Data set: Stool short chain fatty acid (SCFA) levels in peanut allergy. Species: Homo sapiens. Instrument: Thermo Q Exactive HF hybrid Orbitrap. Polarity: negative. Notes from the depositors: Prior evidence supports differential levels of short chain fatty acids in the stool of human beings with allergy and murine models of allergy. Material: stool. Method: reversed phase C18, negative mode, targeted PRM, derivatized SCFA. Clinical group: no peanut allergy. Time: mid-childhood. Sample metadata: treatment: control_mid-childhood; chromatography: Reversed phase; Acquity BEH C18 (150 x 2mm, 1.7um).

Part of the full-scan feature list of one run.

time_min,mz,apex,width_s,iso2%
4.02,243.196,2.1e4,2,-
4.02,164.034,1.9e4,5,-
4.02,206.056,1.8e4,2,-
4.02,171.102,1.7e4,2,-
4.02,192.041,1.4e4,2,-
4.02,154.050,1.1e4,2,-
4.02,179.034,8.3e3,2,-
4.02,153.029,8.2e3,2,-
4.02,211.097,2.8e4,5,-
4.02,156.065,2.3e4,7,-
4.02,203.103,2.1e4,4,-
4.02,207.050,2.0e4,8,-
4.02,165.029,1.7e4,2,-
4.02,196.069,1.6e4,4,-
4.02,160.039,9.8e3,2,-
4.02,152.034,8.5e3,1,-
4.02,191.107,8.4e3,1,-
4.02,151.050,8.1e3,2,-
4.04,178.903,2.7e4,5,-
4.04,189.087,2.7e4,5,-
4.04,344.866,2.4e4,5,-
4.04,318.871,2.3e4,2,-
4.05,294.830,2.9e4,3,-
4.05,280.824,2.5e4,2,-
4.05,417.854,2.1e4,2,-
4.05,408.823,1.7e4,2,-
4.05,254.853,1.6e4,4,-
4.06,320.890,2.9e4,6,-
4.06,236.887,2.8e4,5,-
4.06,314.874,2.8e4,5,-
4.06,348.812,2.8e4,3,-
4.06,236.877,2.7e4,5,-
4.06,259.816,2.6e4,29,-
4.06,340.854,2.6e4,3,-
4.06,229.937,2.5e4,11,-
4.06,305.860,2.5e4,4,-
4.06,310.864,2.2e4,3,-
4.06,328.830,2.0e4,3,-
4.06,163.940,1.9e4,19,-
4.06,224.861,1.8e4,5,-
4.06,325.844,1.7e4,3,-
4.06,335.861,1.6e4,2,-
4.06,388.841,1.5e4,3,-
4.06,220.849,1.5e4,3,-
4.06,288.858,1.3e4,2,-
4.06,453.820,1.1e4,2,-
4.06,236.857,1.1e4,2,-
4.06,215.092,9.5e3,4,-
4.07,334.880,2.8e4,11,-
4.07,342.855,2.6e4,4,-
4.07,332.846,2.5e4,3,-
4.07,474.833,2.4e4,4,-
4.07,323.872,2.1e4,5,-
4.07,242.874,2.1e4,5,-
4.07,311.833,2.1e4,4,-
4.07,268.868,2.1e4,7,-
4.07,200.880,1.8e4,7,-
4.07,244.012,1.7e4,5,-
4.07,379.820,1.6e4,5,-
4.07,312.888,1.6e4,7,-
4.07,208.824,1.6e4,2,-
4.07,219.949,1.4e4,4,-
4.07,319.809,1.3e4,5,-
4.07,150.933,1.3e4,6,-
4.08,266.872,2.4e4,9,-
4.08,244.900,2.1e4,5,-
4.08,174.925,2.1e4,6,-
4.08,186.892,1.9e4,11,-
4.08,281.914,1.6e4,5,-
4.08,200.889,1.4e4,8,-
4.08,222.902,1.3e4,3,-
4.08,237.887,2.5e4,12,-
4.08,253.860,2.4e4,7,-
4.08,223.899,2.1e4,7,-
4.08,211.914,2.0e4,10,-
4.08,251.822,1.7e4,6,-
4.08,363.875,1.6e4,8,-
4.08,204.936,1.6e4,5,-
4.08,259.855,1.4e4,3,-
4.08,410.842,1.4e4,2,-
4.09,264.909,2.4e4,8,-
4.09,325.906,2.0e4,12,-
4.09,306.859,1.9e4,10,-
4.09,195.924,1.8e4,5,-
4.09,408.847,1.6e4,4,-
4.09,301.823,1.5e4,6,-
4.09,411.881,1.3e4,5,-
4.09,344.821,1.3e4,8,-
4.09,216.871,1.2e4,4,-
4.10,172.870,2.1e4,11,-
4.10,261.919,2.0e4,11,-
4.10,193.926,1.9e4,6,-
4.10,367.815,1.7e4,8,-
4.10,388.858,1.7e4,8,-
4.10,484.834,1.6e4,3,-
4.10,164.896,1.6e4,5,-
4.10,334.869,1.6e4,14,-
4.10,199.920,1.3e4,7,-
4.10,179.902,2.9e4,12,-
4.10,299.827,2.8e4,8,-
4.10,291.865,2.3e4,22,-
4.10,266.882,2.3e4,9,-
4.10,251.863,2.2e4,12,-
4.10,464.878,2.0e4,9,-
4.10,379.839,1.9e4,6,-
4.10,369.905,1.7e4,37,-
4.10,161.893,1.6e4,15,-
4.10,380.845,1.4e4,9,-
4.10,388.800,1.4e4,3,-
4.10,447.826,1.3e4,1,-
4.10,423.849,1.2e4,4,-
4.10,279.901,1.2e4,4,-
4.10,460.856,1.1e4,4,-
4.11,377.867,3.0e4,45,-
4.11,231.863,2.4e4,33,-
4.11,312.858,1.9e4,14,-
4.11,254.880,1.8e4,14,-
4.11,387.834,1.6e4,3,-
4.11,226.899,1.5e4,3,-
4.11,278.853,1.4e4,7,-
4.11,307.874,1.4e4,5,-
4.11,179.841,2.9e4,21,-
4.11,197.922,2.9e4,12,-
4.11,153.867,2.5e4,6,-
4.11,357.857,2.0e4,7,-
4.11,152.924,1.9e4,13,-
4.11,235.861,1.8e4,26,-
4.11,181.931,1.8e4,24,-
4.11,319.889,1.7e4,7,-
4.11,155.864,1.6e4,5,-
4.12,237.897,2.8e4,11,-
4.12,386.862,2.2e4,16,-
4.12,213.887,1.7e4,10,-
4.12,308.890,1.4e4,15,-
4.12,243.926,1.3e4,2,-
4.12,214.144,1.2e4,1,-
4.12,320.871,2.6e4,12,-
4.12,184.896,2.5e4,8,-
4.12,410.812,2.5e4,21,-
4.12,366.869,2.3e4,9,-
4.12,282.949,1.8e4,15,-
4.12,345.893,1.5e4,9,-
4.12,414.789,1.1e4,2,-
4.12,392.869,2.6e4,20,-
4.12,478.799,1.2e4,2,-
4.12,239.128,1.1e4,2,-
4.13,240.858,1.3e4,5,-
4.13,301.918,2.7e4,45,-
4.13,392.846,2.6e4,15,-
4.13,334.860,1.4e4,7,-
4.14,286.908,2.3e4,18,-
4.14,458.861,1.9e4,14,-
4.14,200.128,1.4e4,42,-
4.14,216.889,1.1e4,2,-
4.14,213.872,2.6e4,26,-
4.14,399.919,2.2e4,29,-
4.14,337.889,2.1e4,14,-
4.14,269.906,1.6e4,8,-
4.14,405.876,1.3e4,28,-
4.15,363.869,2.3e4,38,-
4.15,398.886,2.0e4,15,-
4.15,437.848,2.0e4,13,-
4.15,359.852,1.6e4,20,-
4.15,345.864,1.4e4,5,-
4.15,200.940,1.4e4,8,-
4.15,169.906,1.4e4,9,-
4.15,418.845,1.3e4,10,-
4.15,214.144,1.1e4,5,-
4.15,215.886,1.1e4,4,-
4.15,321.903,2.6e4,44,-
4.15,383.851,2.3e4,29,-
4.15,287.906,1.8e4,39,-
4.15,195.906,1.6e4,20,-
4.15,244.900,1.6e4,12,-
4.15,299.841,1.5e4,23,-
4.15,201.801,1.5e4,13,-
4.15,184.889,1.4e4,15,-
4.15,226.900,1.3e4,2,-
4.15,204.936,1.2e4,4,-
4.15,287.869,1.0e4,2,-
4.15,168.919,9.1e3,3,-
4.16,420.859,2.6e4,13,-
4.16,267.887,2.3e4,23,-
4.16,223.901,2.3e4,7,-
4.16,426.806,1.7e4,22,-
4.16,188.887,1.7e4,33,-
4.16,460.857,1.1e4,10,-
4.16,307.890,2.9e4,25,-
4.16,299.990,2.0e4,6,-
4.16,427.858,2.9e4,24,-
4.16,273.923,1.9e4,25,-
4.16,206.839,1.7e4,26,-
4.16,492.805,1.1e4,7,-
4.17,365.888,2.5e4,17,-
4.17,321.942,1.9e4,21,-
4.17,208.836,1.6e4,25,-
4.17,417.925,1.4e4,12,-
4.17,238.870,1.3e4,44,-
4.17,282.953,1.3e4,11,-
4.17,250.964,1.1e4,3,-
